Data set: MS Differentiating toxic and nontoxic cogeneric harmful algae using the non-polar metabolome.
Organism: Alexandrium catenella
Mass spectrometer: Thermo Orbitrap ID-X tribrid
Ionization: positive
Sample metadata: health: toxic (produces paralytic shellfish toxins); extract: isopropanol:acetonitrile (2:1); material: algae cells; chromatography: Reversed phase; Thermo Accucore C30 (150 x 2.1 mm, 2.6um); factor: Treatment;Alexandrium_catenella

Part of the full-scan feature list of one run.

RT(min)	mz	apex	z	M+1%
2.66	1884.057	8.5e5	1	84
2.66	1032.662	7.3e5	1	59
2.66	734.520	6.6e5	1	54
2.66	860.625	6.3e5	1	52
2.66	878.672	6.3e5	1	58
2.66	970.698	5.4e5	1	75
2.66	969.497	5.2e5	1	47
2.66	1879.603	5.0e5	1	98
2.66	744.562	4.5e5	-	-
2.66	752.487	4.5e5	1	52
2.66	768.583	4.3e5	1	51
2.66	800.604	4.3e5	-	-
2.66	744.599	3.9e5	-	-
2.67	726.552	3.4e6	1	49
2.67	976.599	2.6e6	1	56
2.67	728.510	2.6e6	1	50
2.67	343.359	1.6e6	-	-
2.67	1709.011	1.4e6	1	107
2.67	607.436	1.1e6	1	32
2.67	974.564	8.5e5	1	69
2.67	733.465	8.5e5	1	49
2.67	1018.646	8.0e5	1	49
2.67	875.584	6.0e5	-	-
2.68	846.609	3.5e6	1	50
2.68	888.599	3.0e6	1	61
2.68	868.570	5.6e5	-	-
2.68	718.547	4.8e5	1	74
2.68	798.588	4.4e5	1	58
2.68	896.646	4.3e5	-	-
2.68	870.630	4.1e5	-	-
2.69	902.509	1.0e6	1	38
2.69	524.452	9.6e5	1	32
2.69	708.484	5.6e5	1	71
2.70	748.536	4.2e6	1	39
2.70	368.425	3.8e6	1	27
2.70	628.478	3.5e6	1	38
2.70	593.442	8.0e5	2	42
2.70	954.666	7.7e5	1	66
2.70	582.407	6.0e5	-	-
2.70	862.641	5.6e5	1	68
2.70	655.489	3.9e5	-	-
2.71	656.510	1.7e6	1	39
2.71	698.557	1.3e6	1	41
2.71	828.599	1.2e6	1	67
2.71	770.557	8.7e5	1	38
2.71	724.557	7.1e5	1	37
2.71	357.330	5.5e5	-	-
2.71	638.520	5.3e5	-	-
2.71	571.931	4.1e5	-	-
2.72	416.373	3.8e6	1	27
2.72	792.541	3.5e6	1	51
2.72	436.342	3.5e6	1	33
2.72	393.298	2.9e6	1	22
2.72	730.583	2.4e6	1	44
2.72	633.434	1.7e6	1	39
2.72	480.426	1.0e6	1	31
2.72	458.420	8.9e5	1	38
2.72	712.572	8.1e5	1	59
2.72	783.575	8.1e5	-	-
2.72	565.404	6.3e5	1	57
2.72	803.543	5.9e5	1	50
2.72	472.436	5.1e5	-	-
2.72	800.567	5.0e5	1	80
2.72	485.381	4.1e5	-	-
2.73	413.266	3.5e6	1	26
2.73	866.635	2.9e6	1	52
2.73	478.389	1.8e6	1	30
2.73	434.384	1.4e6	1	21
2.73	388.342	1.4e6	1	24
2.73	492.405	1.2e6	1	36
2.73	978.666	8.4e5	1	53
2.73	259.190	6.1e5	-	-
2.74	864.656	3.5e6	1	46
2.74	769.574	2.2e6	-	-
2.74	666.368	2.1e6	1	38
2.74	730.526	1.3e6	1	43
2.74	625.425	8.9e5	1	53
2.74	770.668	7.6e5	1	46
2.74	279.159	6.0e5	1	17
2.74	788.678	4.7e5	1	72
2.74	768.578	4.3e5	-	-
2.74	381.298	4.2e6	1	25
2.74	792.518	4.1e6	1	49
2.74	643.292	3.5e6	1	33
2.74	746.596	3.3e6	-	-
2.74	621.311	3.1e6	1	27
2.74	708.416	2.9e6	1	49
2.74	722.431	2.2e6	1	52
2.74	741.640	1.9e6	-	-
2.74	739.606	1.5e6	1	45
2.74	764.606	1.4e6	-	-
2.74	759.651	1.3e6	-	-
2.74	402.339	1.3e6	-	-
2.74	359.316	1.1e6	1	20
2.74	714.552	1.0e6	1	42
2.74	376.342	8.2e5	-	-
2.74	702.552	6.2e5	1	46
2.74	647.449	5.8e5	-	-
2.74	777.456	4.1e5	-	-
2.74	665.418	3.9e5	-	-
